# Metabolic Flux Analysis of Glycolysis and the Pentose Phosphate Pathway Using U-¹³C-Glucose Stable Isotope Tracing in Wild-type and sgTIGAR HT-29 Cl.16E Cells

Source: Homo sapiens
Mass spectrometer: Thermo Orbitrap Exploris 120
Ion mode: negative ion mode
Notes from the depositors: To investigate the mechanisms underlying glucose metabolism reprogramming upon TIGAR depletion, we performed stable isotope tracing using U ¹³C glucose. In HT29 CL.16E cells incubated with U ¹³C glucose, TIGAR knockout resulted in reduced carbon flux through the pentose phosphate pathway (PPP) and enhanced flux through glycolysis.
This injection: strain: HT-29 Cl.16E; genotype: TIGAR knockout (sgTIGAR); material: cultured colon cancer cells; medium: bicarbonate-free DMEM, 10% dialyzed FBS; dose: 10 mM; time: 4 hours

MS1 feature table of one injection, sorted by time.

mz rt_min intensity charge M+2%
149.9930 2.82 1.9e5 - -
80.9168 2.82 1.4e6 - -
78.9189 2.82 1.5e6 - -
146.0822 2.82 1.3e6 - -
177.0121 2.82 5.1e5 - -
165.8944 2.82 2.8e5 - -
146.9831 2.82 1.9e5 - -
174.0019 2.83 3.6e5 - -
87.0088 2.83 3.1e5 - -
91.0295 2.83 2.7e5 - -
114.0245 2.83 1.9e5 - -
246.9781 2.83 4.2e5 - -
163.8965 2.83 2.5e5 - -
221.0123 2.83 2.1e5 - -
243.9681 2.83 2.0e5 - -
401.0748 2.83 1.8e5 - -
80.9168 2.84 1.8e6 - -
78.9189 2.84 1.7e6 - -
71.0139 2.84 7.0e5 - -
281.0991 2.84 4.7e5 - -
74.0239 2.84 4.7e5 - -
115.0207 2.84 4.5e5 - -
298.0295 2.84 4.4e5 - -
227.0324 2.84 3.7e5 - -
174.0250 2.84 2.7e5 - -
544.1735 2.84 2.5e5 - -
173.9626 2.84 2.1e5 - -
319.0549 2.84 1.9e5 - -
319.1310 2.84 1.4e6 1 -
224.0223 2.84 5.4e5 - -
201.0709 2.84 4.4e5 - -
91.0287 2.84 3.8e5 - -
188.0523 2.84 3.0e5 - -
244.0998 2.84 3.0e5 - -
240.0854 2.84 2.4e5 - -
176.9726 2.84 2.2e5 - -
116.0717 2.84 2.0e5 - -
412.1201 2.84 1.7e5 - -
459.1960 2.85 1.4e6 1 -
318.0287 2.85 1.0e6 - -
226.0892 2.85 5.5e5 - -
300.0276 2.85 4.7e5 - -
219.1005 2.85 3.0e5 - -
278.0591 2.85 2.6e5 - -
445.1997 2.85 2.6e5 - -
315.1246 2.85 2.5e5 - -
475.1700 2.85 1.7e5 - -
330.1171 2.85 1.5e6 1 -
316.1209 2.85 1.1e6 1 -
201.0380 2.85 1.1e6 1 -
203.0866 2.85 1.0e6 - -
300.1065 2.85 7.9e5 - -
276.0620 2.85 5.7e5 - -
118.0308 2.85 5.6e5 - -
90.0188 2.85 5.3e5 - -
318.1346 2.85 4.7e5 - -
445.1406 2.85 3.1e5 - -
322.0884 2.85 2.1e5 - -
349.1008 2.85 1.7e5 - -
517.1545 2.85 1.7e5 - -
91.0505 2.86 5.2e5 - -
135.0678 2.86 3.4e5 - -
249.9882 2.86 3.4e5 - -
99.9258 2.86 2.4e5 - -
195.0663 2.86 2.4e5 - -
481.1780 2.86 2.3e5 - -
133.0611 2.86 1.7e5 - -
126.9050 2.86 1.7e5 - -
280.0837 2.86 4.5e5 - -
134.0472 2.86 2.2e5 - -
250.0237 2.86 1.9e5 - -
277.0736 2.86 3.2e5 - -
149.9931 2.86 2.0e5 - -
174.0375 2.87 6.2e5 - -
174.9570 2.87 5.7e5 - -
130.0510 2.87 4.3e5 - -
112.0517 2.87 4.3e5 - -
174.0020 2.87 3.6e5 - -
171.0275 2.87 4.3e5 - -
174.9570 2.89 4.9e5 - -
119.9470 2.89 3.6e5 - -
254.0395 2.89 3.6e5 1 -
169.0619 2.90 2.7e5 - -
174.9570 2.91 3.5e5 - -
201.0255 2.92 8.6e5 - -
116.9725 2.92 2.0e5 - -
126.9051 2.92 1.7e5 - -
193.0621 2.93 6.4e5 - -
164.0717 2.93 2.9e5 - -
85.0043 2.94 4.7e5 - -
119.9470 2.94 3.7e5 - -
73.0295 2.94 3.1e5 - -
366.1089 2.95 1.9e5 1 -
179.0561 2.95 8.1e5 1 -
373.1254 2.95 4.1e5 - -
103.0401 2.95 2.4e5 - -
130.0874 2.96 1.5e6 - -
215.0328 2.96 1.0e6 1 33
221.0529 2.96 3.7e5 - -
71.0139 2.96 3.2e5 - -
185.0762 2.96 2.4e5 - -
174.9570 2.96 1.7e5 - -
367.1053 2.96 6.9e5 1 -
143.9915 2.96 4.5e5 - -
116.9725 2.97 2.8e5 - -
113.0245 2.97 1.7e5 - -
134.0472 2.98 2.1e5 - -
143.9915 2.99 5.2e5 - -
134.8947 3.00 2.0e5 - -
130.0874 3.00 1.3e6 - -
119.9470 3.01 4.2e5 - -
305.0231 3.02 4.4e5 - -
234.9758 3.03 3.4e5 - -
283.0287 3.03 1.7e5 - -
143.9915 3.04 5.5e5 1 -
85.0043 3.04 4.3e5 - -
116.9286 3.04 4.0e5 - -
217.0030 3.04 1.2e6 - -
128.0353 3.04 2.7e5 - -
85.0043 3.05 2.8e5 - -
201.0492 3.05 2.4e5 - -
164.0717 3.06 2.8e5 - -
198.0748 3.07 1.5e6 - -
160.0615 3.07 2.7e5 1 -
128.0353 3.08 3.6e5 - -
258.0833 3.08 3.4e5 1 15
134.0472 3.09 2.3e5 - -
280.0779 3.09 2.2e5 - -
419.1387 3.09 2.0e5 1 -
501.1419 3.09 1.7e5 1 -
255.1326 3.09 1.0e6 1 4
201.0493 3.09 5.3e5 - -
209.1547 3.09 4.1e5 1 -
85.0043 3.09 3.6e5 - -
174.0303 3.09 3.1e5 - -
139.9846 3.10 4.1e5 - -
274.0609 3.10 2.9e5 - -
444.0840 3.10 2.6e5 1 -
158.9391 3.10 2.4e5 - -
117.0751 3.10 1.6e6 1 -
116.9285 3.11 5.0e5 - -
362.0809 3.11 2.9e5 1 -
89.0244 3.14 1.6e6 - -
130.0874 3.16 1.1e6 - -
134.8947 3.17 4.0e5 - -
85.0043 3.19 3.2e5 - -
90.0552 3.19 6.4e5 - -
91.0586 3.19 6.2e5 - -
89.0518 3.19 5.6e5 - -
87.0451 3.19 4.5e5 - -
88.0485 3.19 2.0e5 - -
119.9470 3.19 5.8e5 - -
112.0517 3.19 3.6e5 - -
514.6729 3.19 1.9e5 - -
116.9725 3.20 4.1e5 - -
92.9280 3.20 1.8e5 - -
114.0561 3.20 1.9e6 - -
92.0345 3.20 1.6e6 - -
184.0323 3.20 8.2e5 - -
154.9474 3.20 8.0e5 - -
116.9286 3.20 6.5e5 - -
172.9579 3.20 5.1e5 - -
232.9247 3.20 5.1e5 - -
196.9943 3.20 3.2e5 - -
387.0261 3.20 2.9e5 - -
223.0200 3.20 2.7e5 - -
157.0134 3.20 2.7e5 - -
112.9856 3.20 1.8e5 - -
124.9840 3.21 8.7e5 - -
116.0628 3.21 5.5e5 1 -
118.0695 3.21 3.6e5 - -
196.0591 3.23 8.8e5 - -
92.0345 3.23 1.7e6 - -
198.0658 3.23 2.9e5 - -
134.0472 3.23 2.0e5 - -
128.0353 3.24 2.8e5 - -
119.0728 3.24 6.5e5 - -
209.0237 3.25 1.9e5 - -
92.0345 3.25 1.8e6 - -
134.0472 3.25 2.1e5 - -
196.0591 3.26 1.3e6 1 -
198.0658 3.26 4.0e5 - -
251.1013 3.26 3.3e5 1 -
199.0336 3.26 3.0e5 1 -
116.9725 3.26 2.9e5 - -
256.0677 3.26 2.6e5 1 19
164.0717 3.26 2.9e5 - -
253.1081 3.26 2.1e5 1 -
119.0728 3.27 9.2e5 - -
117.0661 3.27 1.6e6 - -
272.0453 3.27 2.0e5 1 -
119.0350 3.28 3.3e5 - -
360.0652 3.28 2.2e5 1 -
442.0683 3.28 1.9e5 - -
112.0517 3.28 3.5e5 - -
85.0043 3.29 2.9e5 - -
116.9725 3.30 2.9e5 - -
189.0404 3.30 3.0e5 - -
134.8947 3.31 3.3e5 - -
203.0231 3.31 2.2e5 - -
